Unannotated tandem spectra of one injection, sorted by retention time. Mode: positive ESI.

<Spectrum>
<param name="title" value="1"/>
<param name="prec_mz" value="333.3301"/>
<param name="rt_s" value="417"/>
<Mz>149.060 105.034 150.062 106.034 279.090 151.066 189.001 149.034 220.223 169.013 209.064 80.892 151.096 151.147 164.994 195.959 253.072 97.967 148.966 107.068 133.086 236.035 277.082 317.177</Mz>
<ab>1000 147 93 71 52 45 45 43 43 41 41 40 40 40 40 40 40 38 38 36 36 33 33 33</ab>
</Spectrum>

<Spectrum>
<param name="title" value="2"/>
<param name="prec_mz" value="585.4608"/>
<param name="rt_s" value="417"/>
<Mz>281.248 576.894 282.250 261.103 269.245 117.840 577.389 147.043 161.138 199.125 369.767 516.688 105.068 209.153 284.251 317.691 391.775 177.111 432.739 163.079 275.206 307.259 543.392 131.073 155.105 311.203 335.184 489.297</Mz>
<ab>1000 737 412 342 333 281 263 246 237 237 237 228 219 219 219 219 219 210 210 202 202 202 202 193 193 193 193 193</ab>
</Spectrum>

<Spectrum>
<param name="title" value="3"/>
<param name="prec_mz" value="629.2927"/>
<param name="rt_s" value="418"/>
<Mz>163.076 265.166 165.102 291.219 161.132 260.049 267.109 222.136 625.340 165.079 325.277 354.227 262.122 295.120 117.087 333.192 345.059 575.619 133.087 164.086 232.232 261.163 337.102 581.276 118.094 189.944 303.205 319.241</Mz>
<ab>1000 659 613 613 591 591 591 568 568 545 545 545 523 523 500 500 500 500 477 477 477 477 477 477 455 455 455 455</ab>
</Spectrum>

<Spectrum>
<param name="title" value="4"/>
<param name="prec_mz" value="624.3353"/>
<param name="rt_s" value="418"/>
<Mz>163.076 221.114 105.033 369.132 165.080 337.104 164.079 427.179 133.087 142.932 370.138 104.992 106.037 214.078 618.898 317.177 160.991 419.324 428.173 113.061 379.147 433.203 621.439 115.112 140.005 168.104 316.243 435.324</Mz>
<ab>1000 401 334 206 195 195 177 165 114 110 107 103 88 88 88 85 81 81 81 77 77 77 77 74 74 74 74 74</ab>
</Spectrum>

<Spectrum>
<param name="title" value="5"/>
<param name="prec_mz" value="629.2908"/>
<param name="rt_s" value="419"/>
<Mz>261.110 262.118 109.102 222.142 347.167 249.152 133.090 618.888 124.078 160.082 278.216 301.245 335.187 540.785 100.088 165.084 439.341 106.042 151.112 153.101 199.122 287.094 440.359 581.267 593.395 157.127 163.071 175.042</Mz>
<ab>1000 659 637 614 591 568 546 546 523 523 523 523 523 523 500 500 500 477 477 477 477 477 477 477 477 455 455 455</ab>
</Spectrum>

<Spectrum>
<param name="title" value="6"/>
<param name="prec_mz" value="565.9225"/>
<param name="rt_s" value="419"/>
<Mz>563.392 281.248 563.898 554.882 555.385 564.396 282.250 487.359 558.352 175.097 177.108 551.387 555.888 248.064 263.801 353.206 365.135 254.139 261.157 383.737 481.264 93.072 112.090 121.102 133.085 317.698 337.109 562.660</Mz>
<ab>1000 747 701 544 544 468 321 245 211 190 169 165 143 139 135 135 131 122 122 122 122 114 114 114 110 110 110 110</ab>
</Spectrum>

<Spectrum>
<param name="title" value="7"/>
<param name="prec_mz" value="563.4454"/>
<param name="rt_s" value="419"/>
<Mz>281.246 555.377 557.356 554.880 482.395 487.362 282.246 555.880 252.189 325.194 314.879 134.088 557.856 559.871 306.214 109.100 540.420 552.734 561.868 505.258 535.872 556.381 393.193 177.108 220.217 412.225 209.121 106.052</Mz>
<ab>1000 329 296 283 264 218 199 199 185 176 171 162 162 162 134 130 130 130 130 125 125 120 116 111 111 111 106 102</ab>
</Spectrum>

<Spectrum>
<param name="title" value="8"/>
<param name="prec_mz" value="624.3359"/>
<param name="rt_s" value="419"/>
<Mz>163.075 105.033 221.118 164.077 369.138 106.035 427.174 165.082 149.027 503.280 187.979 349.873 110.064 381.361 133.084 222.120 233.151 428.179 157.194 400.080 573.403 145.063 272.137 283.172 371.237 212.145 261.202 581.305</Mz>
<ab>1000 499 208 164 140 133 125 92 83 74 63 61 59 57 55 55 55 55 53 53 53 50 50 50 50 48 48 48</ab>
</Spectrum>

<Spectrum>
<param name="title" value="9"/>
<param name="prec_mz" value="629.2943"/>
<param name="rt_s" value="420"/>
<Mz>105.032 171.040 349.769 609.212 106.034 233.067 337.102 221.138 261.107 317.163 344.225 417.234 163.074 175.087 204.771 524.837 585.844 140.073 199.142 303.191 327.767 349.197 373.889 622.946 262.028 270.954 325.316 165.074</Mz>
<ab>1000 721 651 628 604 604 604 581 581 581 581 581 558 535 535 535 535 511 511 511 511 511 511 511 488 488 488 465</ab>
</Spectrum>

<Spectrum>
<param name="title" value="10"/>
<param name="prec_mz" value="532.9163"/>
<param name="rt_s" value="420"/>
<Mz>531.386 281.247 282.255 269.247 270.255 221.138 452.102 124.080 211.133 521.831 152.062 274.168 287.202 328.844 358.883 415.234 231.082 495.363 133.084 307.249 361.744 501.342 526.862 527.364 111.114 241.136 391.327 139.138</Mz>
<ab>1000 239 168 141 90 88 82 80 74 74 72 69 69 66 66 66 64 64 61 61 61 61 61 61 59 59 59 56</ab>
</Spectrum>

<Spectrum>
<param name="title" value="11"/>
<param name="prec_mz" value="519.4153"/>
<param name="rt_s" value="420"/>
<Mz>281.248 511.357 510.856 282.253 513.334 511.861 219.210 513.829 269.251 135.116 133.087 121.101 514.337 221.139 298.166 515.855 377.199 421.350 513.876 328.221 467.828 194.917 111.078 124.085 166.946 288.156 323.208 349.186</Mz>
<ab>1000 668 665 358 335 310 298 285 275 237 215 168 165 142 130 130 108 101 98 95 95 92 89 82 82 82 82 82</ab>
</Spectrum>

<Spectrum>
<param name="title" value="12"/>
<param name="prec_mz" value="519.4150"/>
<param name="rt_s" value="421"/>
<Mz>281.247 510.852 511.357 513.330 282.254 133.086 513.840 283.252 219.213 511.857 135.113 269.247 516.350 512.359 199.121 295.691 270.249 517.351 232.128 166.097 184.109 514.334 337.107 517.715 102.061 155.095 507.847 370.276</Mz>
<ab>1000 989 543 467 314 172 163 160 153 153 128 124 124 117 108 108 94 78 76 73 73 73 71 66 64 64 64 62</ab>
</Spectrum>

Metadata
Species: Homo sapiens
Acquired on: maXis
Preparation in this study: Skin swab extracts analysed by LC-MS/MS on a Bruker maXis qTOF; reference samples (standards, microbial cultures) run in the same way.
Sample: material: skin swab
Dataset: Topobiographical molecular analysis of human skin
